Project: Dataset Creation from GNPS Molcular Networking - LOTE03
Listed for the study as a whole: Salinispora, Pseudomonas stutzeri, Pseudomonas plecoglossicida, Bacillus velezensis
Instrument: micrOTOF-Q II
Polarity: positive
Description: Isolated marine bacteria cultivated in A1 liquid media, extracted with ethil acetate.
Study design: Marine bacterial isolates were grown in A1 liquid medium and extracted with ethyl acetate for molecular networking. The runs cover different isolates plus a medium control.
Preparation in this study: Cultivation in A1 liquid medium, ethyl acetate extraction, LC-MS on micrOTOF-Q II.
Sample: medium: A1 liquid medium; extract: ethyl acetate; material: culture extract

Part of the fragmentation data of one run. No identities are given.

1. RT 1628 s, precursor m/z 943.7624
[682.6335, 100] / [683.6317, 71] / [681.6406, 18] / [684.6562, 14] / [109.0977, 14] / [107.0804, 14] / [123.1137, 13] / [700.6320, 12] / [121.0955, 10] / [285.2523, 9] / [718.6675, 9] / [701.6505, 9] / [837.6923, 9] / [490.4424, 9] / [110.1001, 8] / [836.6986, 8] / [122.0981, 7] / [408.3669, 6] / [736.6699, 6] / [872.7122, 5] / [586.5305, 5] / [95.0835, 5]

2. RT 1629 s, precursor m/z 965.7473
[830.6816, 100] / [829.6804, 48] / [831.6841, 39] / [965.7334, 38] / [832.7090, 11] / [948.6326, 5] / [932.4534, 5] / [439.2782, 4] / [564.4941, 4] / [949.5996, 4]

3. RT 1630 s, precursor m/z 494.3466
[105.0627, 100] / [107.0768, 94] / [95.0837, 88] / [111.0771, 59] / [91.0473, 57] / [441.3275, 57] / [121.0928, 45] / [353.2580, 34] / [103.0452, 33] / [93.0714, 32] / [357.1662, 31] / [307.2092, 31] / [117.0675, 30] / [120.0951, 30] / [135.1210, 27] / [269.1350, 27] / [119.0932, 25] / [282.2522, 25] / [492.3828, 24] / [461.2794, 24] / [289.2021, 23] / [377.2178, 23]

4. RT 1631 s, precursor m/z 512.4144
[495.3877, 100] / [327.1982, 52] / [496.3815, 32] / [301.2740, 14] / [328.2110, 11] / [451.3604, 10] / [283.1768, 9] / [133.0790, 8] / [302.2734, 7] / [307.2276, 6] / [265.1523, 5] / [117.0756, 5] / [329.2094, 5] / [407.3325, 4] / [497.4088, 4]

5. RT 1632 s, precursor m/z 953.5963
[130.0588, 100] / [953.5893, 61] / [277.2175, 58] / [937.5712, 46] / [940.5813, 44] / [131.0702, 38] / [938.5610, 33] / [278.2169, 26] / [553.3038, 25] / [819.5740, 23] / [512.3008, 23] / [482.2608, 23] / [847.5898, 22] / [120.0402, 20] / [622.3560, 18] / [345.3875, 18] / [290.1341, 17] / [639.4720, 17] / [937.9151, 17] / [483.1694, 16] / [149.0904, 16] / [545.3557, 16]

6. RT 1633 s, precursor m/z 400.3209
[400.3149, 100] / [275.2339, 28] / [398.3423, 23] / [295.2218, 18] / [273.2193, 13] / [95.0785, 13] / [257.2437, 12] / [383.1516, 11] / [311.2896, 8] / [105.0589, 8] / [119.0850, 8] / [327.0668, 8] / [107.0761, 7] / [277.2204, 7] / [117.0661, 6] / [365.2762, 6] / [384.1429, 6] / [337.2415, 6] / [296.2504, 6] / [274.2289, 6] / [366.3207, 6] / [103.0440, 6]

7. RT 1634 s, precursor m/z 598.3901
[91.0466, 100] / [415.2505, 58] / [355.2555, 44] / [277.2172, 42] / [371.2422, 29] / [373.2732, 28] / [583.4377, 27] / [92.0510, 25] / [566.3491, 25] / [596.3117, 25] / [107.0822, 25] / [457.2449, 24] / [565.3850, 24] / [583.2613, 22] / [576.3929, 21] / [563.4747, 21] / [432.2752, 20] / [436.9608, 20] / [109.0710, 19] / [341.1871, 19] / [367.2940, 19] / [536.2910, 19]

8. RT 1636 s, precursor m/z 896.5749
[564.5032, 100] / [565.5078, 60] / [563.5024, 58] / [325.1173, 18] / [423.2916, 16] / [499.3839, 16] / [827.6224, 12] / [349.0214, 11] / [326.2907, 11] / [867.4174, 11] / [555.2754, 11] / [537.2239, 10] / [162.0865, 10] / [435.3569, 10] / [484.2616, 10] / [576.3470, 9] / [647.6046, 9] / [896.5695, 9] / [317.1064, 9] / [488.1734, 9] / [290.1963, 9] / [315.2673, 8]

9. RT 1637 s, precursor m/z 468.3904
[451.3618, 100] / [283.1725, 67] / [301.2742, 19] / [452.3723, 18] / [133.0863, 14] / [363.3133, 12] / [284.1802, 8] / [407.3370, 6] / [466.4244, 5] / [299.2680, 4] / [406.3208, 4]

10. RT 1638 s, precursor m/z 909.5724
[131.0658, 100] / [896.5192, 88] / [130.0608, 85] / [511.3148, 34] / [895.6866, 31] / [537.4691, 28] / [442.3590, 26] / [516.1409, 25] / [118.0759, 24] / [502.2339, 23] / [289.1726, 23] / [309.2935, 22] / [107.0463, 22] / [640.4376, 22] / [306.1539, 20] / [334.2348, 20] / [492.0971, 20] / [363.1853, 20] / [349.2187, 19] / [379.2051, 19] / [495.2231, 19] / [893.5419, 19]

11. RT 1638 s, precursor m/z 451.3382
[91.0462, 100] / [95.0783, 94] / [107.0795, 72] / [279.2394, 58] / [121.0990, 55] / [97.0557, 54] / [135.1090, 41] / [109.0978, 41] / [105.0588, 38] / [449.2848, 37] / [119.0893, 27] / [297.2381, 26] / [163.0768, 20] / [128.0557, 19] / [435.3162, 16] / [415.2362, 14] / [98.0578, 14] / [129.0677, 13] / [432.2696, 13] / [449.4550, 13] / [120.0877, 12] / [93.0644, 11]

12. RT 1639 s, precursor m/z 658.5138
[658.5040, 100] / [641.4806, 44] / [642.4854, 19] / [459.2718, 18] / [643.4724, 12] / [656.3268, 11] / [371.2410, 10] / [415.2376, 5] / [291.2354, 5] / [655.4090, 5] / [387.2140, 5] / [641.3137, 4] / [117.0619, 4] / [378.4315, 4] / [308.2881, 4] / [367.2275, 4] / [622.4027, 4] / [525.3256, 4] / [640.5046, 4] / [355.2553, 4] / [473.3247, 4] / [101.0526, 4]

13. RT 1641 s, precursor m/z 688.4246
[686.4652, 100] / [567.3329, 83] / [105.0674, 82] / [463.2707, 82] / [549.4902, 66] / [671.3953, 46] / [568.3357, 33] / [464.2690, 30] / [550.4854, 21] / [672.3983, 18] / [643.4361, 18] / [551.5110, 13] / [308.2884, 12] / [313.1861, 11] / [269.1556, 10] / [409.2143, 9] / [504.3110, 9] / [569.3377, 8] / [521.3243, 8] / [359.2023, 8] / [406.3164, 8] / [685.4036, 8]

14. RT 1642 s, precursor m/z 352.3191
[111.1126, 100] / [91.0469, 17] / [112.1086, 5] / [336.3319, 4]

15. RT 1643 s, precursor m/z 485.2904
[105.0706, 100] / [466.3645, 100] / [283.1712, 97] / [483.3117, 94] / [111.0672, 89] / [117.0657, 70] / [91.0506, 61] / [407.2536, 56] / [315.1886, 54] / [134.0887, 53] / [107.0737, 53] / [284.1808, 48] / [413.3772, 48] / [448.4131, 48] / [101.0592, 47] / [141.1159, 47] / [371.1514, 42] / [109.0539, 42] / [358.2415, 41] / [379.3494, 41] / [341.2621, 40] / [106.0761, 39]

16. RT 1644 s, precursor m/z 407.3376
[367.1598, 100] / [378.3290, 42] / [368.1566, 30] / [119.0818, 27] / [105.0611, 24] / [405.2431, 16] / [299.2195, 16] / [339.1182, 14] / [109.0847, 12] / [95.0875, 12] / [362.3428, 12] / [373.0594, 12] / [271.1289, 12] / [388.1892, 12] / [274.1935, 11] / [300.2574, 11] / [91.0491, 11] / [129.0619, 11] / [309.1924, 11] / [371.2419, 11] / [350.1837, 11] / [391.1486, 10]

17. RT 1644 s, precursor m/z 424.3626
[407.3390, 100] / [408.3362, 25] / [133.0842, 11] / [371.2546, 8] / [319.3034, 7] / [363.3248, 6] / [353.2250, 5] / [301.2638, 5] / [407.2100, 5]

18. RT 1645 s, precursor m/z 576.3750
[91.0486, 100] / [277.2151, 82] / [414.2865, 47] / [278.2087, 44] / [355.2685, 41] / [574.4011, 36] / [407.2045, 35] / [539.4056, 35] / [163.0740, 34] / [295.1358, 32] / [396.3489, 32] / [541.3268, 32] / [574.2990, 32] / [374.3605, 31] / [117.0674, 31] / [559.2605, 30] / [543.3411, 29] / [423.2913, 27] / [490.2631, 27] / [459.2585, 27] / [121.0586, 26] / [441.2910, 25]

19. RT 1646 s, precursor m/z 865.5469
[849.5139, 100] / [130.0573, 99] / [852.5051, 65] / [850.4868, 56] / [423.2836, 27] / [131.0563, 25] / [335.1680, 19] / [535.4811, 19] / [507.2650, 19] / [308.1687, 17] / [285.1522, 16] / [467.3217, 16] / [679.2112, 16] / [277.2039, 15] / [791.6503, 15] / [203.0864, 15] / [848.5239, 15] / [509.3042, 15] / [290.1095, 14] / [441.2888, 14] / [524.2276, 14] / [103.0519, 14]

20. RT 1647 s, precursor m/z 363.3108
[119.0821, 100] / [103.0499, 53] / [361.2280, 39] / [91.0489, 33] / [280.2571, 23] / [345.2016, 22] / [313.2114, 20] / [285.1985, 19] / [314.2694, 15] / [275.1791, 11] / [328.1901, 11] / [291.1168, 11] / [281.1003, 10] / [338.1393, 10] / [100.1050, 10] / [101.1050, 10] / [304.1774, 10] / [318.1993, 10] / [343.1989, 10] / [303.1593, 10] / [327.2714, 10] / [278.1179, 9]

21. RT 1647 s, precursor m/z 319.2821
[301.1737, 100] / [285.1896, 88] / [101.0650, 66] / [105.0662, 64] / [189.1497, 61] / [113.0583, 60] / [95.0394, 56] / [303.2436, 49] / [277.1324, 48] / [117.0748, 42] / [288.1708, 26] / [286.1961, 25] / [286.8562, 23] / [215.9595, 13] / [253.8711, 10]

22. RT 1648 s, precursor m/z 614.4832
[614.4811, 100] / [597.4496, 54] / [415.2616, 32] / [598.4560, 23] / [599.4761, 14] / [371.2495, 14] / [397.2398, 11] / [327.1962, 10] / [416.2666, 9] / [612.3390, 8] / [277.2046, 8] / [105.0770, 7] / [315.2993, 7] / [329.1838, 7] / [612.5141, 6] / [353.2044, 6] / [436.2589, 6] / [291.2251, 6] / [426.2575, 5] / [297.1997, 5] / [565.2919, 5] / [549.3128, 5]

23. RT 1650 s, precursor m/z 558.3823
[369.2777, 100] / [370.2818, 27] / [387.2886, 25] / [337.2462, 7] / [558.3773, 7] / [388.2921, 7] / [371.2842, 5]

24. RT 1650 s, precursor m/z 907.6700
[801.5997, 100] / [800.6085, 73] / [311.2682, 40] / [109.0919, 33] / [297.2514, 30] / [423.3184, 29] / [619.4358, 28] / [768.5495, 27] / [107.0902, 26] / [355.3435, 25] / [371.1898, 24] / [576.4014, 24] / [578.4095, 23] / [457.3705, 22] / [797.2501, 22] / [97.0252, 21] / [507.2734, 21] / [544.3982, 21] / [623.4495, 21] / [652.4982, 21] / [397.3830, 20] / [131.0526, 20]

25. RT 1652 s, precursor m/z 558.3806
[369.2787, 100] / [387.2880, 25] / [370.2812, 24] / [337.2538, 7] / [558.3779, 6] / [388.2904, 6] / [371.2794, 4]

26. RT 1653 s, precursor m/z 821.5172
[821.5145, 100] / [805.4861, 20] / [423.3031, 18] / [804.4717, 17] / [130.0696, 17] / [277.2172, 9] / [647.4433, 7] / [131.0688, 6] / [605.5499, 5] / [648.4219, 5] / [598.3373, 4] / [806.5024, 4] / [355.2505, 3] / [693.3906, 3] / [415.2331, 3] / [279.1564, 3] / [309.2011, 3] / [808.4444, 3] / [273.0752, 2] / [709.4218, 2] / [804.7601, 2] / [278.7105, 2]

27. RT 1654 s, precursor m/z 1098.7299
[558.3786, 100] / [369.2776, 81] / [559.3816, 41] / [370.2818, 22] / [387.2888, 17] / [563.3324, 12] / [560.3923, 8] / [337.2519, 6] / [388.2849, 4]

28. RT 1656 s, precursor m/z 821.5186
[821.5168, 100] / [130.0646, 29] / [805.4941, 20] / [423.2980, 14] / [131.0686, 6] / [804.5012, 6] / [806.4907, 6] / [278.2214, 4] / [808.4911, 3] / [378.1895, 3] / [93.0594, 3] / [277.2093, 3] / [334.1664, 3] / [321.2254, 3] / [424.3092, 3] / [467.2792, 3] / [647.4288, 3] / [420.3108, 3] / [549.3083, 2] / [113.0988, 2] / [780.5696, 2] / [465.3346, 2]

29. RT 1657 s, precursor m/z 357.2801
[340.2839, 100] / [341.2871, 40] / [280.2574, 27] / [322.2677, 16] / [105.0638, 15] / [308.2636, 15] / [275.1909, 14] / [339.2582, 14] / [323.2567, 13] / [95.0813, 13] / [107.0823, 12] / [93.0632, 11] / [340.4236, 11] / [289.2197, 10] / [291.2435, 10] / [321.2721, 10] / [327.1977, 9] / [90.0411, 9] / [91.0416, 8] / [298.2641, 8] / [97.0565, 8] / [309.2390, 7]

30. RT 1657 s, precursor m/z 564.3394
[353.3024, 100] / [279.2674, 88] / [371.3121, 41] / [354.3085, 32] / [297.2767, 17] / [280.2716, 16] / [261.2546, 14] / [427.2915, 9] / [372.3091, 9] / [355.2939, 5] / [109.1033, 5] / [281.2708, 4] / [529.3355, 4]

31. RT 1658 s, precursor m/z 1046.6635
[1046.6552, 100] / [277.2152, 18] / [163.0770, 7] / [533.3230, 6] / [278.2294, 5] / [535.3439, 4] / [569.3142, 4] / [117.0664, 4] / [91.0449, 3] / [534.3224, 3] / [423.3126, 2] / [398.2589, 2] / [147.0854, 2] / [275.2281, 2] / [121.0604, 2] / [119.0709, 2] / [520.3364, 2] / [505.3320, 1] / [495.4269, 1] / [537.3495, 1] / [259.2062, 1] / [319.2514, 1]

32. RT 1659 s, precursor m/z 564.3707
[353.3036, 100] / [279.2674, 99] / [371.3151, 47] / [280.2652, 22] / [354.3071, 21] / [261.2554, 15] / [297.2845, 10] / [372.3176, 10] / [427.2726, 7] / [109.1027, 6] / [529.3292, 4]

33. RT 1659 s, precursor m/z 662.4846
[523.4677, 100] / [524.4722, 32] / [645.4549, 10] / [569.3965, 7] / [291.2296, 7] / [646.4644, 6] / [335.2487, 5]

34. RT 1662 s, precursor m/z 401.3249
[295.2266, 100] / [277.2152, 92] / [365.3027, 62] / [296.2350, 15] / [259.1945, 14] / [399.3101, 12] / [95.0739, 12] / [278.2213, 12] / [326.2760, 12] / [340.2830, 10] / [347.2900, 8] / [273.1973, 8] / [367.2835, 6] / [281.2146, 6] / [111.0095, 5] / [93.0637, 5] / [105.0656, 5] / [348.2891, 5] / [366.3105, 4] / [401.3276, 4] / [97.0569, 4]

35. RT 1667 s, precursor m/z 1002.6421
[1002.6308, 100] / [277.2136, 9] / [163.0771, 6] / [121.0604, 4] / [423.3116, 4] / [91.0504, 3] / [117.0714, 3] / [278.2182, 2] / [133.0795, 1] / [119.0732, 1] / [147.0873, 1] / [122.0623, 1] / [557.2687, 1] / [276.2296, 1] / [279.2198, 1] / [348.1365, 1] / [303.1612, 1] / [149.1429, 1] / [275.2084, 1] / [692.4392, 1] / [423.5051, 1] / [564.5858, 1]

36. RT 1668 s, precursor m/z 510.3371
[457.3654, 100] / [339.2669, 70] / [321.2544, 65] / [105.0664, 64] / [91.0503, 38] / [401.2983, 28] / [508.5306, 27] / [381.2441, 25] / [373.1171, 24] / [92.0563, 23] / [307.2221, 23] / [340.2709, 23] / [163.0800, 22] / [361.1444, 22] / [508.2683, 22] / [507.4475, 21] / [110.0504, 20] / [334.2506, 19] / [109.0893, 18] / [494.3167, 17] / [277.2218, 17] / [118.0638, 17]

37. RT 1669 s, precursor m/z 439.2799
[439.2816, 100] / [421.3524, 39] / [437.2854, 26] / [357.1435, 20] / [422.3481, 14] / [359.1612, 12] / [277.1099, 12] / [117.0949, 11] / [105.0424, 10] / [303.1905, 8] / [87.0803, 8] / [332.2700, 8] / [275.0754, 8] / [113.1094, 8] / [119.0797, 8] / [297.1876, 8] / [411.3530, 8] / [420.3045, 7] / [279.1810, 7] / [295.1912, 7] / [363.1440, 7] / [407.3400, 7]

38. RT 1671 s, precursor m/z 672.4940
[473.2596, 100] / [672.4845, 96] / [535.4649, 78] / [474.2634, 21] / [103.0373, 20] / [536.4591, 7] / [475.2675, 7] / [323.1860, 5] / [357.1479, 5] / [455.2576, 5]

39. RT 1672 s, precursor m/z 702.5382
[503.3163, 100] / [685.5124, 56] / [563.4922, 56] / [686.5125, 36] / [504.3099, 35] / [700.4402, 35] / [564.3194, 28] / [561.4706, 23] / [564.5361, 22] / [459.2525, 22] / [95.0810, 18] / [699.4463, 16] / [529.3407, 15] / [309.1973, 14] / [565.3127, 14] / [117.0755, 14] / [397.2295, 13] / [566.3577, 12] / [653.4122, 11] / [111.1102, 11] / [460.3130, 10] / [641.4680, 10]

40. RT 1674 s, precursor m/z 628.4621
[429.2335, 100] / [628.4647, 62] / [103.0339, 21] / [430.2383, 19] / [411.3535, 9] / [411.2191, 9] / [383.2308, 8] / [341.1730, 5] / [626.3770, 5] / [385.2014, 4] / [626.5525, 4]

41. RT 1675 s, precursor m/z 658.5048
[658.5020, 100] / [459.2793, 83] / [460.2843, 21] / [641.4849, 17] / [642.4854, 13] / [645.4704, 7] / [308.3000, 7] / [615.3896, 6] / [569.3964, 6] / [471.3495, 6] / [517.4106, 6] / [656.3958, 5] / [473.3627, 5] / [415.2498, 5] / [337.2444, 5] / [640.3584, 4] / [309.1987, 4] / [117.0823, 4] / [371.2375, 4] / [456.3570, 4] / [461.2737, 3]

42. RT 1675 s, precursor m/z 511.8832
[357.2217, 100] / [494.3354, 95] / [509.3142, 91] / [327.1895, 74] / [110.0576, 72] / [119.0820, 69] / [115.0389, 67] / [510.3579, 67] / [310.2454, 55] / [377.2245, 50] / [306.1191, 47] / [131.0709, 46] / [101.0584, 43] / [109.0917, 42] / [307.2243, 42] / [112.0716, 38] / [279.1874, 37] / [422.3110, 36] / [349.2542, 35] / [420.1093, 35] / [395.2094, 35] / [174.0628, 34]

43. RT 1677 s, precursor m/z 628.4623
[429.2301, 100] / [628.4639, 50] / [103.0368, 16] / [430.2366, 12] / [411.2209, 7] / [431.2340, 6] / [385.1984, 5] / [411.3542, 4]

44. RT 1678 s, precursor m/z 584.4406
[385.2075, 100] / [584.4375, 47] / [386.2177, 18] / [103.0328, 13] / [307.2152, 11] / [339.2168, 11] / [297.1530, 6] / [567.4045, 6] / [582.5280, 6] / [373.1130, 5] / [549.4676, 5] / [582.4065, 5] / [341.1820, 4] / [95.0825, 4]

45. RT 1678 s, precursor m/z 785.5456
[575.5007, 100] / [768.4049, 82] / [576.5128, 46] / [423.3279, 36] / [386.3408, 32] / [648.3867, 28] / [769.3697, 27] / [329.2896, 26] / [283.1672, 24] / [114.0915, 24] / [333.1913, 24] / [649.4001, 24] / [274.1640, 23] / [285.3056, 23] / [357.1652, 23] / [390.1168, 23] / [645.3753, 23] / [441.4048, 22] / [413.2696, 22] / [395.3764, 21] / [534.4913, 21] / [563.2465, 21]

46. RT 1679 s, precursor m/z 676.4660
[535.4698, 100] / [536.4752, 36] / [537.4811, 8]

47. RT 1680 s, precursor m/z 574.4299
[355.2141, 100] / [557.4063, 94] / [335.2584, 93] / [291.2303, 92] / [481.3499, 57] / [558.3998, 44] / [269.1720, 34] / [336.2598, 24] / [317.2379, 22] / [337.1950, 22] / [331.2685, 21] / [292.2319, 21] / [315.1877, 19] / [293.1853, 18] / [499.3581, 16] / [482.3554, 14] / [356.2122, 13] / [287.2237, 13] / [441.3145, 12] / [305.2582, 11] / [119.0838, 11] / [338.2086, 11]

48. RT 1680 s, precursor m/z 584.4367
[385.2064, 100] / [584.4401, 32] / [386.2057, 20] / [103.0359, 18] / [339.2005, 10] / [387.1978, 5]

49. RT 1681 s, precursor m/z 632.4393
[495.4377, 100] / [632.4403, 89] / [380.3347, 18] / [630.5997, 6] / [291.2295, 6] / [308.3078, 5] / [335.2521, 5] / [309.2976, 4] / [630.4045, 4]

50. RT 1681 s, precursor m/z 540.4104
[341.1810, 100] / [538.5718, 30] / [323.1703, 21] / [371.2696, 19] / [295.1647, 19] / [540.4077, 19] / [103.0343, 18] / [342.1791, 14] / [353.2465, 12] / [291.2168, 11] / [538.2853, 9] / [284.2538, 9] / [283.2483, 7] / [355.2702, 6] / [537.5483, 6] / [313.1763, 6] / [325.2152, 6] / [425.3190, 6] / [270.2923, 5] / [372.2562, 5] / [524.4506, 5] / [141.0798, 5]

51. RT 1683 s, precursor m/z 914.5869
[356.0737, 100] / [277.2101, 67] / [424.3130, 47] / [163.0857, 46] / [423.3290, 43] / [278.2303, 31] / [121.0918, 30] / [366.1538, 29] / [117.0587, 28] / [396.2581, 28] / [493.3660, 25] / [708.4654, 24] / [91.0506, 23] / [492.2426, 23] / [119.0397, 22] / [540.2360, 22] / [118.0782, 21] / [304.2374, 21] / [741.4932, 21] / [641.2129, 21] / [365.1752, 20] / [411.1447, 20]

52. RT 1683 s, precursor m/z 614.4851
[415.2511, 100] / [614.4784, 44] / [416.2563, 25] / [597.4507, 21] / [371.2303, 11] / [291.2203, 11] / [417.2513, 8] / [399.2390, 7] / [525.3840, 7] / [598.4531, 6] / [327.2026, 5] / [601.4297, 5]

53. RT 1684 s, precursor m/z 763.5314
[523.4720, 100] / [760.5516, 52] / [761.5106, 44] / [524.4865, 28] / [760.8553, 27] / [305.7388, 24] / [577.5136, 24] / [327.7596, 23] / [747.4869, 23] / [744.3889, 23] / [717.6118, 19] / [309.1866, 19] / [521.4653, 19] / [347.2468, 17] / [715.4122, 17] / [745.4356, 17] / [424.3008, 17] / [465.3134, 15] / [285.2558, 15] / [423.3079, 15] / [307.1541, 15] / [661.4838, 15]

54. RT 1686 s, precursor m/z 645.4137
[645.4083, 100] / [628.3845, 99] / [130.0633, 48] / [629.3858, 46] / [471.3353, 18] / [516.2565, 15] / [630.3834, 13] / [509.4465, 8] / [131.0670, 7] / [371.2413, 6] / [472.3285, 5] / [628.6288, 4] / [413.2869, 4] / [334.1671, 4] / [277.2118, 4]

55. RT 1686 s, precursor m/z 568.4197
[455.3482, 100] / [371.2307, 38] / [456.3491, 29] / [515.3696, 24] / [337.2549, 22] / [473.3686, 21] / [516.3705, 10] / [568.4196, 8] / [372.2266, 8] / [357.1537, 6] / [319.2434, 6] / [553.4239, 6] / [338.2538, 6] / [457.3424, 5] / [355.2661, 5] / [474.3661, 4]

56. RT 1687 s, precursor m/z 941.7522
[682.6435, 100] / [683.6411, 86] / [533.3099, 27] / [313.2757, 26] / [684.6469, 22] / [532.4617, 20] / [368.3260, 20] / [105.0663, 19] / [700.6518, 19] / [109.1001, 18] / [133.1390, 17] / [103.0853, 17] / [356.3339, 17] / [340.3180, 16] / [107.0780, 16] / [123.1140, 15] / [341.3448, 15] / [469.2454, 15] / [163.1437, 15] / [573.3583, 15] / [241.1118, 15] / [435.2262, 15]

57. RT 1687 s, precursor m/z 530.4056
[357.2765, 100] / [358.2820, 53] / [291.2348, 19] / [339.2666, 16] / [513.3672, 13] / [105.0583, 9] / [271.1562, 7] / [340.2680, 7] / [359.2850, 7] / [117.0578, 6] / [311.1865, 6] / [321.2527, 6] / [331.2591, 5] / [375.2783, 5] / [121.0885, 4] / [305.2508, 4]

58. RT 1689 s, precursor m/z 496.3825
[297.1549, 100] / [103.0354, 32] / [494.3173, 18] / [279.1401, 14] / [298.1519, 8] / [307.2304, 7] / [105.0695, 6] / [445.3382, 5] / [117.0675, 5] / [479.3484, 5] / [357.2992, 5] / [95.0769, 5] / [132.0773, 5] / [409.2621, 4]

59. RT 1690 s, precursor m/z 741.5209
[329.3088, 100] / [739.5623, 97] / [314.2077, 90] / [483.3492, 83] / [603.5258, 79] / [131.0805, 76] / [305.7451, 72] / [733.5471, 68] / [335.2393, 66] / [353.2088, 59] / [495.4181, 59] / [373.3288, 56] / [285.2706, 56] / [349.7755, 52] / [295.6910, 52] / [341.2234, 50] / [338.2463, 48] / [397.3731, 46] / [369.2188, 44] / [417.3493, 44] / [628.4890, 43] / [393.7794, 42]

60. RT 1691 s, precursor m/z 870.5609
[325.1308, 100] / [870.5648, 85] / [711.6685, 58] / [710.6531, 46] / [91.0470, 29] / [277.2149, 29] / [278.2212, 26] / [163.0805, 24] / [533.3073, 24] / [856.5187, 21] / [712.6594, 19] / [866.2104, 19] / [855.5045, 18] / [147.0780, 17] / [122.0682, 16] / [362.2089, 15] / [423.2828, 15] / [384.3064, 15] / [361.1943, 14] / [365.2535, 14] / [164.0777, 13] / [97.0607, 13]
